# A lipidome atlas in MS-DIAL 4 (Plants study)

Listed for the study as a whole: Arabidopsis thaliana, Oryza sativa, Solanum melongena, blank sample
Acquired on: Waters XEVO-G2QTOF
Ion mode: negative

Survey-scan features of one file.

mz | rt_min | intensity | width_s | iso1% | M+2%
107.0257 | 8.64 | 3.8e2 | 2 | - | -
110.0422 | 8.64 | 3.2e2 | 2 | - | -
693.4422 | 8.64 | 4.2e2 | 3 | - | -
255.8248 | 8.64 | 3.6e2 | 2 | - | -
130.0410 | 8.64 | 3.0e2 | 3 | - | -
245.9529 | 8.65 | 3.1e2 | 2 | - | -
696.4608 | 8.65 | 2.6e2 | 3 | - | -
142.8806 | 8.66 | 2.6e2 | 2 | - | -
695.4743 | 8.67 | 7.0e2 | 2 | - | -
697.4788 | 8.67 | 4.9e2 | 3 | - | -
156.8944 | 8.67 | 2.8e2 | 3 | - | -
245.9467 | 8.67 | 2.7e2 | 5 | - | -
123.0571 | 8.67 | 4.8e2 | 2 | - | -
670.4478 | 8.67 | 3.4e2 | 3 | - | -
127.0511 | 8.67 | 3.7e2 | 2 | - | -
182.8345 | 8.67 | 2.8e2 | 3 | - | -
240.8629 | 8.68 | 3.6e2 | 2 | - | -
112.9985 | 8.68 | 3.3e2 | 4 | - | -
159.9798 | 8.68 | 2.9e2 | 2 | - | -
231.9336 | 8.68 | 2.5e2 | 3 | - | -
124.0504 | 8.68 | 3.7e2 | 4 | - | -
699.5008 | 8.68 | 2.7e2 | 2 | - | -
144.9226 | 8.69 | 3.1e2 | 11 | - | -
255.8214 | 8.69 | 2.9e2 | 3 | - | -
231.9277 | 8.69 | 5.1e2 | 2 | - | -
142.8811 | 8.70 | 3.6e2 | 3 | - | -
322.7158 | 8.70 | 2.8e2 | 6 | - | -
159.9748 | 8.71 | 4.5e2 | 3 | - | -
136.0504 | 8.72 | 3.2e2 | 3 | - | -
146.9683 | 8.72 | 2.8e2 | 3 | - | -
257.8218 | 8.73 | 3.5e2 | 2 | - | -
255.8274 | 8.73 | 2.6e2 | 1 | - | -
195.8101 | 8.73 | 5.1e2 | 2 | - | -
134.0367 | 8.73 | 2.7e2 | 6 | - | -
162.8938 | 8.73 | 2.4e2 | 3 | - | -
197.8037 | 8.74 | 3.7e2 | 2 | - | -
1025.8468 | 8.74 | 3.3e2 | 2 | - | -
137.0083 | 8.74 | 2.6e2 | 5 | - | -
226.9037 | 8.74 | 3.8e2 | 1 | - | -
1013.8461 | 8.74 | 3.0e2 | 5 | - | -
123.0573 | 8.75 | 4.1e2 | 2 | - | -
243.9508 | 8.75 | 2.9e2 | 4 | - | -
697.4822 | 8.75 | 4.2e2 | 3 | - | -
231.9319 | 8.75 | 4.1e2 | 4 | - | -
136.0489 | 8.75 | 5.1e2 | 2 | - | -
672.4731 | 8.75 | 4.6e2 | 13 | 46 | -
693.4486 | 8.76 | 6.1e2 | 3 | - | -
696.4631 | 8.76 | 5.3e2 | 2 | - | -
148.0520 | 8.76 | 3.4e2 | 2 | - | -
125.0342 | 8.76 | 2.5e2 | 2 | - | -
159.9784 | 8.77 | 2.9e2 | 2 | - | -
146.9651 | 8.77 | 3.0e2 | 5 | - | -
106.0406 | 8.78 | 5.2e2 | 10 | - | -
939.5492 | 8.78 | 3.6e2 | 4 | - | -
159.9737 | 8.78 | 5.9e2 | 2 | - | -
142.8828 | 8.79 | 3.7e2 | 4 | - | -
136.0513 | 8.79 | 3.2e2 | 3 | - | -
150.0664 | 8.79 | 2.9e2 | 2 | - | -
669.4616 | 8.80 | 5.4e2 | 5 | - | -
255.8236 | 8.80 | 4.4e2 | 3 | - | -
953.5082 | 8.80 | 2.6e2 | 2 | - | -
938.5353 | 8.81 | 6.7e2 | 6 | - | -
951.5180 | 8.81 | 5.0e2 | 3 | - | -
197.8082 | 8.81 | 3.2e2 | 3 | - | -
693.4572 | 8.82 | 4.6e2 | 2 | - | -
159.9784 | 8.82 | 4.0e2 | 3 | - | -
732.4393 | 8.82 | 2.6e2 | 2 | - | -
144.9241 | 8.83 | 3.6e2 | 4 | - | -
146.9673 | 8.83 | 3.0e2 | 3 | - | -
231.9278 | 8.83 | 4.5e2 | 1 | - | -
101.9341 | 8.83 | 4.3e2 | 3 | - | -
697.4909 | 8.83 | 3.1e2 | 1 | - | -
134.0339 | 8.83 | 2.6e2 | 6 | - | -
245.9472 | 8.83 | 4.0e2 | 2 | - | -
187.9425 | 8.83 | 3.5e2 | 7 | - | -
137.0340 | 8.83 | 3.3e2 | 4 | - | -
112.9992 | 8.83 | 3.2e2 | 2 | - | -
110.0373 | 8.84 | 3.4e2 | 1 | - | -
257.8193 | 8.84 | 3.6e2 | 4 | - | -
672.4746 | 8.85 | 4.4e2 | 4 | - | -
146.9634 | 8.85 | 3.9e2 | 5 | - | -
221.8423 | 8.85 | 2.4e2 | 5 | - | -
322.7190 | 8.85 | 3.8e2 | 3 | - | -
697.4678 | 8.85 | 3.8e2 | 2 | - | -
130.9919 | 8.85 | 2.4e2 | 2 | - | -
159.9748 | 8.86 | 6.8e2 | 3 | - | -
187.8866 | 8.86 | 2.5e2 | 1 | - | -
219.8440 | 8.86 | 4.6e2 | 2 | - | -
150.0696 | 8.86 | 4.0e2 | 2 | - | -
231.9325 | 8.86 | 3.9e2 | 2 | - | -
106.0391 | 8.87 | 5.4e2 | 4 | - | -
699.4887 | 8.88 | 3.0e2 | 3 | - | -
952.5236 | 8.88 | 3.4e2 | 4 | - | -
146.9672 | 8.88 | 3.0e2 | 2 | - | -
257.8167 | 8.88 | 2.5e2 | 2 | - | -
144.8811 | 8.89 | 5.1e2 | 15 | - | -
123.0561 | 8.89 | 4.0e2 | 4 | - | -
693.4515 | 8.89 | 3.0e2 | 4 | - | -
320.7141 | 8.89 | 2.8e2 | 3 | - | -
939.5486 | 8.89 | 2.7e2 | 4 | - | -
